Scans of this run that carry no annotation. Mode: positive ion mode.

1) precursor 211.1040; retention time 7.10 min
86.0757 <21>
98.0398 <11>
99.0438 <10>
127.0624 <6>
128.0892 <7>
133.0718 <7>
138.1015 <6>
168.0375 <7>
195.1107 <6>
211.1040 <100>

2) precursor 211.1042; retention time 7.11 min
86.0801 <8>
98.0393 <11>
142.0175 <3>
150.0955 <3>
153.0419 <3>
168.0433 <10>
174.0520 <3>
183.1172 <3>
194.0802 <3>
211.1037 <100>

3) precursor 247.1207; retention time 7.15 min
83.0450 <13>
120.9405 <9>
121.0559 <16>
124.0626 <100>
125.0672 <8>
137.9364 <11>
146.0680 <10>
181.9420 <10>
200.9312 <11>
204.9478 <9>

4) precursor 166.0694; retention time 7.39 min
80.9339 <5>
81.0044 <5>
109.0516 <6>
120.0601 <8>
124.0661 <100>
125.0463 <10>
125.0664 <8>
126.0604 <6>
150.0931 <6>
166.0696 <65>

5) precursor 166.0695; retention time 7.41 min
83.0471 <5>
84.0289 <9>
84.9463 <6>
120.0585 <5>
124.0448 <6>
124.0666 <77>
125.0626 <10>
125.9466 <5>
148.0636 <5>
166.0701 <100>

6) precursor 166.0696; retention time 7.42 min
83.0436 <5>
120.0581 <14>
122.0623 <5>
124.0337 <6>
124.0660 <44>
125.0689 <8>
137.9488 <5>
138.0768 <4>
148.0683 <8>
166.0695 <100>

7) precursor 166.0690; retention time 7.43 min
83.0572 <4>
84.0705 <4>
107.0156 <4>
124.0653 <52>
125.0598 <15>
138.0583 <4>
138.9510 <4>
143.9473 <4>
148.0604 <15>
166.0695 <100>

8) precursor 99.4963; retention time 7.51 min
87.9895 <29>
91.9481 <5>
96.9927 <100>
97.9856 <13>

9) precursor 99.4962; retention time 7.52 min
74.9296 <15>
87.9860 <33>
92.9804 <16>
96.9951 <100>
97.9906 <49>

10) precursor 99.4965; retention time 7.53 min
78.9857 <15>
87.9927 <27>
96.9935 <100>
97.9908 <31>

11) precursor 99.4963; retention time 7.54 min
84.9787 <8>
87.9893 <23>
89.9862 <7>
96.9930 <100>
97.9880 <7>

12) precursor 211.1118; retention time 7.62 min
80.9361 <7>
86.0839 <15>
114.0771 <7>
138.0092 <5>
138.1043 <8>
168.0149 <9>
168.1134 <5>
183.1167 <9>
194.0589 <10>
211.1109 <100>

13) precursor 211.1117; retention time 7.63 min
82.0525 <11>
85.0488 <9>
86.0816 <9>
98.0449 <9>
114.0777 <12>
115.0393 <9>
138.1033 <11>
164.0708 <11>
168.0504 <36>
211.1123 <100>

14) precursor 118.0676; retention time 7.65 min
76.9192 <6>
92.9351 <4>
107.0016 <8>
118.0674 <100>

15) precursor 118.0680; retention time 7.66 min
76.9223 <16>
92.9335 <6>
94.9305 <13>
106.9996 <9>
118.0674 <100>

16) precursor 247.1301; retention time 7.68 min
119.0434 <17>
124.0671 <100>
154.0539 <11>
181.9512 <21>
187.0627 <11>
200.8368 <11>
201.0977 <11>
203.1137 <14>
212.1134 <12>
247.1308 <19>

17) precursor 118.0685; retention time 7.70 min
76.9247 <10>
94.9240 <15>
105.9999 <8>
112.9416 <13>
118.0686 <100>

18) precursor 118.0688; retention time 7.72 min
76.9244 <12>
87.9909 <5>
92.9332 <9>
94.9270 <7>
96.9947 <5>
103.0486 <4>
104.9211 <4>
108.9982 <4>
114.9509 <6>
118.0681 <100>

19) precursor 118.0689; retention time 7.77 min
76.9210 <16>
85.0267 <6>
87.9913 <10>
92.9318 <5>
94.9320 <23>
101.0407 <3>
118.0697 <100>

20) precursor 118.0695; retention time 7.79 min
75.9185 <4>
76.9184 <4>
94.9306 <14>
106.0030 <6>
118.0698 <100>

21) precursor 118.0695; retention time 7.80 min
76.9162 <5>
85.9309 <7>
94.9298 <6>
104.9200 <9>
106.9970 <9>
110.9416 <8>
112.9245 <7>
112.9412 <7>
114.9642 <7>
118.0688 <100>

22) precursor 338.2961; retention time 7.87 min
83.0750 <17>
95.0738 <8>
97.0526 <12>
97.0863 <10>
114.0711 <8>
135.1003 <6>
184.1455 <13>
303.2617 <9>
321.2744 <22>
338.2967 <100>

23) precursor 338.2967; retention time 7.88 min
83.0767 <12>
100.0605 <11>
109.0905 <9>
114.0780 <19>
128.0916 <13>
226.1858 <10>
303.2696 <25>
321.2689 <20>
322.2733 <12>
338.2960 <100>

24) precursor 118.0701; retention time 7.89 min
75.0458 <8>
76.9231 <24>
93.9378 <7>
110.9462 <6>
114.9573 <6>
115.9452 <3>
118.0715 <100>

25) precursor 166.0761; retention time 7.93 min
108.0371 <4>
121.0664 <5>
123.0871 <4>
124.0705 <100>
125.0564 <11>
138.0346 <3>
148.0691 <17>
150.0393 <3>
150.0510 <3>
166.0753 <95>

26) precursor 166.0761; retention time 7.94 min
105.0306 <5>
107.0478 <12>
120.0605 <9>
123.0791 <5>
124.0712 <100>
125.0649 <23>
137.0902 <5>
147.0465 <5>
150.0437 <7>
166.0773 <87>

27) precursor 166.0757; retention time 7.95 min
84.0316 <5>
107.0523 <6>
120.0658 <6>
124.0696 <100>
125.0741 <10>
125.0873 <10>
126.0440 <5>
148.0536 <8>
148.0702 <9>
166.0756 <97>

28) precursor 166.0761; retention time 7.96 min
84.0298 <7>
109.0584 <4>
120.0616 <4>
124.0698 <79>
125.0690 <13>
137.9432 <5>
148.0629 <5>
149.0654 <5>
149.0893 <8>
166.0747 <100>

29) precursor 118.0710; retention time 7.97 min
94.9342 <6>
95.9461 <4>
96.9956 <7>
105.9777 <3>
118.0705 <100>

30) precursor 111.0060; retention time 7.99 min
87.9943 <40>
88.9929 <11>
96.9969 <100>
97.9670 <3>
97.9946 <27>
100.0004 <5>
101.0245 <4>
106.0005 <76>
106.9986 <14>
109.0033 <4>

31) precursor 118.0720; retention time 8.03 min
76.9220 <11>
85.0306 <8>
94.9286 <21>
98.9527 <8>
118.0724 <100>

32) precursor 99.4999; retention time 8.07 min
87.9950 <60>
88.9888 <23>
92.9369 <14>
96.9959 <100>

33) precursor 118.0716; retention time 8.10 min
76.9261 <8>
87.9934 <6>
96.9975 <5>
98.0094 <3>
104.9252 <3>
111.9443 <5>
118.0723 <100>

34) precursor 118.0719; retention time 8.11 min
91.9542 <7>
94.9299 <8>
104.9278 <8>
118.0714 <100>

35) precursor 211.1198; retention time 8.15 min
86.0851 <12>
168.0746 <17>
170.1672 <14>
181.0788 <9>
183.1264 <12>
184.0889 <17>
193.0914 <9>
194.0928 <9>
195.0536 <12>
211.1183 <100>

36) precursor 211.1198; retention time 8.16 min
86.0857 <23>
99.0506 <7>
109.0196 <7>
110.0783 <7>
129.0956 <7>
152.0703 <7>
165.0521 <10>
168.0581 <10>
184.1281 <7>
211.1199 <100>

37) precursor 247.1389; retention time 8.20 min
124.0734 <100>
125.0749 <9>
161.9404 <6>
162.0733 <6>
190.9693 <7>
191.0594 <6>
204.1189 <6>
206.1138 <13>
218.0632 <6>
219.0801 <7>

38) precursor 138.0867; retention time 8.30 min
97.0471 <5>
118.9498 <10>
120.0403 <12>
121.0622 <6>
138.0871 <100>

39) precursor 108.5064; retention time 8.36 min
106.0068 <100>

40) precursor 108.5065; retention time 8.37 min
92.0384 <48>
106.0018 <100>

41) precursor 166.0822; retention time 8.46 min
84.0360 <5>
85.0385 <6>
109.0670 <3>
117.0496 <3>
120.0735 <3>
121.0637 <3>
124.0759 <59>
126.0642 <3>
148.0773 <4>
166.0813 <100>

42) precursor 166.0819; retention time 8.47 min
83.0532 <4>
107.0459 <5>
120.0642 <6>
121.0600 <6>
124.0749 <100>
124.9646 <4>
125.0746 <10>
148.0723 <17>
150.0642 <3>
166.0794 <84>

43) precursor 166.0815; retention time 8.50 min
84.0363 <16>
85.0275 <3>
107.0517 <4>
123.0743 <3>
124.0372 <5>
124.0762 <100>
125.0730 <16>
148.0724 <17>
149.0954 <4>
166.0825 <91>

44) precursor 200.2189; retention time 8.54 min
82.0195 <9>
102.9355 <7>
114.9357 <8>
115.0498 <11>
142.0918 <6>
154.0870 <7>
155.9529 <7>
159.0246 <5>
159.0745 <6>
200.2224 <100>

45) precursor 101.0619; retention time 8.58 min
97.9969 <7>
101.0623 <100>

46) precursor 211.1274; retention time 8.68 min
83.0800 <13>
94.0557 <25>
111.0778 <13>
126.0970 <22>
138.1182 <12>
150.0479 <14>
168.0660 <26>
169.0633 <23>
179.0526 <12>
211.1274 <100>

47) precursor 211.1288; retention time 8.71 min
86.0882 <30>
90.9649 <7>
98.0507 <37>
119.0441 <8>
138.1119 <10>
164.0609 <13>
168.0589 <18>
195.1005 <11>
196.0812 <8>
211.1261 <100>

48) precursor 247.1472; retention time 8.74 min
107.0541 <10>
107.9593 <11>
108.0507 <5>
124.0760 <100>
135.9620 <16>
148.0633 <7>
160.1023 <7>
165.0471 <5>
165.1029 <6>
189.1062 <6>

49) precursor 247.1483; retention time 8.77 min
80.9403 <12>
83.0516 <7>
90.9697 <7>
107.0505 <10>
124.0773 <100>
125.0811 <18>
135.9608 <6>
165.0966 <6>
177.1277 <7>
247.1459 <17>

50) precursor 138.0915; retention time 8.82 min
80.9419 <8>
94.0631 <8>
138.0933 <100>

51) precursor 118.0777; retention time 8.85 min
76.9278 <6>
78.9259 <12>
94.9379 <6>
101.9549 <7>
114.9715 <5>
118.0769 <100>

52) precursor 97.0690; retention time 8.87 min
86.9964 <11>
87.9984 <10>
97.0683 <100>

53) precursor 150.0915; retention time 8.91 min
80.9377 <11>
109.0742 <12>
111.0592 <14>
118.0499 <14>
127.0453 <14>
129.0351 <11>
133.0534 <13>
134.0730 <10>
138.0821 <14>
150.0935 <100>

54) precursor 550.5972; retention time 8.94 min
90.9741 <1>
182.1799 <1>
216.9107 <1>
245.0830 <1>
298.3273 <13>
299.3314 <2>
326.1915 <1>
368.7685 <1>
388.9484 <1>
550.5922 <100>

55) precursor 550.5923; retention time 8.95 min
90.9712 <1>
219.0832 <1>
239.1353 <1>
296.3092 <2>
298.3272 <10>
299.3340 <3>
536.3000 <1>
545.9466 <1>
547.4445 <1>
550.5928 <100>

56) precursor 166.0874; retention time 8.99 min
83.0554 <8>
84.0380 <11>
107.0514 <8>
123.0724 <4>
124.0783 <88>
125.0690 <11>
148.0472 <4>
148.0824 <7>
149.0814 <4>
166.0879 <100>

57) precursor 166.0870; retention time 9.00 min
83.0567 <5>
84.0450 <5>
93.0444 <4>
107.0055 <5>
107.0613 <5>
109.0682 <3>
124.0781 <93>
125.0749 <18>
148.0658 <7>
166.0878 <100>

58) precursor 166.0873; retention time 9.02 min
84.0360 <5>
107.0551 <5>
109.0714 <6>
121.0715 <2>
124.0791 <69>
125.0756 <8>
137.1060 <2>
148.0775 <13>
149.0732 <4>
166.0879 <100>

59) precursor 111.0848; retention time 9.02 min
78.9940 <8>
87.9997 <22>
93.0382 <5>
97.0038 <57>
98.0013 <10>
105.9874 <6>
106.0092 <40>
106.1213 <6>
107.0034 <13>
111.0853 <100>

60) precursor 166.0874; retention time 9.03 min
83.0568 <7>
84.0380 <6>
107.0555 <4>
124.0784 <69>
125.0639 <6>
126.0702 <6>
137.0580 <2>
148.0798 <6>
149.0598 <2>
166.0878 <100>

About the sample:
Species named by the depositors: Escherichia coli
MS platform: maXis 4G
Material: culture supernatant
Medium: tryptic soy broth
Extract: solid-phase extraction, methanol eluate
Data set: AMG Bloom Attack
